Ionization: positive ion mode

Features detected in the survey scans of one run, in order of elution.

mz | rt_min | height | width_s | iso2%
140.995 | 0.05 | 5.1e0 | 5 | -
163.942 | 0.08 | 8.1e0 | 5 | -
100.512 | 0.08 | 7.1e0 | 3 | -
297.092 | 0.08 | 5.1e0 | 4 | -
118.942 | 0.09 | 5.1e0 | 4 | -
112.963 | 0.10 | 1.3e1 | 3 | -
258.888 | 0.12 | 1.3e1 | 4 | -
107.952 | 0.13 | 5.1e0 | 6 | -
101.961 | 0.14 | 3.0e0 | 5 | -
371.320 | 0.15 | 2.0e0 | 5 | -
111.982 | 0.16 | 6.1e0 | 5 | -
110.018 | 0.16 | 2.0e0 | 4 | -
111.022 | 0.17 | 7.0e0 | 5 | -
147.965 | 0.17 | 2.0e0 | 4 | -
149.026 | 0.18 | 3.0e0 | 8 | -
100.510 | 0.18 | 3.0e0 | 5 | -
163.950 | 0.19 | 7.1e0 | 5 | -
114.973 | 0.20 | 1.2e1 | 3 | -
145.942 | 0.22 | 2.5e1 | 6 | -
129.949 | 0.23 | 3.0e0 | 8 | -
118.941 | 0.24 | 7.5e0 | 5 | -
236.942 | 0.26 | 7.1e0 | 5 | -
159.968 | 0.28 | 9.1e0 | 5 | -
281.050 | 0.28 | 4.1e0 | 4 | -
156.970 | 0.30 | 7.7e0 | 5 | -
186.962 | 0.30 | 2.6e1 | 15 | -
118.947 | 0.30 | 5.1e0 | 3 | -
111.026 | 0.31 | 7.1e0 | 5 | -
154.971 | 0.31 | 5.1e0 | 3 | -
126.960 | 0.32 | 5.1e0 | 4 | -
145.931 | 0.35 | 1.8e1 | 4 | -
218.931 | 0.35 | 3.0e0 | 5 | -
137.970 | 0.36 | 4.1e0 | 4 | -
186.956 | 0.36 | 2.2e1 | 7 | -
102.013 | 0.37 | 5.1e0 | 10 | -
143.956 | 0.39 | 1.4e1 | 5 | -
156.970 | 0.39 | 1.2e1 | 3 | -
128.033 | 0.39 | 4.1e0 | 5 | -
101.964 | 0.40 | 4.0e0 | 4 | -
159.952 | 0.41 | 8.1e0 | 3 | -
143.962 | 0.42 | 2.1e1 | 7 | -
163.942 | 0.46 | 6.1e0 | 4 | -
107.948 | 0.46 | 4.1e0 | 6 | -
140.956 | 0.47 | 3.0e0 | 2 | -
114.968 | 0.48 | 6.1e0 | 7 | -
156.965 | 0.49 | 7.1e0 | 4 | -
186.956 | 0.50 | 1.9e1 | 6 | -
146.946 | 0.50 | 6.1e0 | 5 | -
117.939 | 0.51 | 1.7e1 | 10 | -
112.959 | 0.52 | 1.0e1 | 11 | -
182.992 | 0.53 | 6.5e0 | 2 | -
262.858 | 0.53 | 4.1e0 | 5 | -
107.954 | 0.56 | 8.1e0 | 7 | -
158.009 | 0.57 | 6.1e0 | 3 | -
129.950 | 0.57 | 3.0e0 | 3 | -
117.943 | 0.57 | 1.5e1 | 6 | -
102.093 | 0.57 | 9.1e0 | 8 | -
111.026 | 0.57 | 8.1e0 | 2 | -
236.954 | 0.58 | 4.1e0 | 5 | -
128.952 | 0.59 | 3.5e1 | 15 | -
144.965 | 0.59 | 3.0e0 | 4 | -
128.957 | 0.65 | 2.6e1 | 3 | -
114.968 | 0.65 | 8.1e0 | 4 | -
137.969 | 0.65 | 5.1e0 | 3 | -
131.970 | 0.65 | 4.1e0 | 4 | -
171.149 | 0.66 | 3.0e0 | 4 | -
242.006 | 0.69 | 1.8e1 | 4 | -
170.073 | 0.70 | 2.9e1 | 4 | -
215.919 | 0.70 | 2.4e1 | 3 | -
367.874 | 0.70 | 1.3e1 | 3 | -
569.859 | 0.70 | 8.1e0 | 2 | -
526.913 | 0.71 | 3.2e1 | 3 | -
152.041 | 0.71 | 3.1e1 | 4 | -
441.884 | 0.71 | 3.0e1 | 3 | -
272.945 | 0.71 | 2.5e1 | 3 | -
644.818 | 0.71 | 1.4e1 | 4 | -
100.027 | 0.72 | 3.5e1 | 4 | -
300.901 | 0.72 | 3.2e1 | 3 | -
123.042 | 0.72 | 2.6e1 | 4 | -
105.005 | 0.72 | 2.5e1 | 3 | -
115.992 | 0.72 | 2.0e1 | 4 | -
557.863 | 0.72 | 1.9e1 | 3 | -
153.953 | 0.72 | 8.1e0 | 2 | -
117.950 | 0.73 | 1.9e1 | 3 | -
105.968 | 0.73 | 1.2e1 | 4 | -
115.967 | 0.73 | 4.4e0 | 4 | -
1252.448 | 0.78 | 3.5e1 | 3 | -
1588.302 | 0.78 | 3.2e1 | 3 | -
1175.466 | 0.79 | 3.4e1 | 3 | -
131.057 | 0.85 | 3.1e1 | 3 | -
120.068 | 0.85 | 2.7e1 | 3 | -
483.951 | 0.86 | 1.8e1 | 3 | -
118.089 | 0.87 | 3.3e1 | 2 | -
145.058 | 0.88 | 5.3e0 | 4 | -
203.055 | 0.89 | 2.8e1 | 3 | -
249.040 | 0.90 | 3.5e1 | 4 | -
513.128 | 0.90 | 2.2e1 | 3 | -
189.041 | 0.94 | 2.2e1 | 5 | -
109.031 | 0.95 | 3.6e1 | 3 | -
120.069 | 0.95 | 2.3e1 | 4 | -
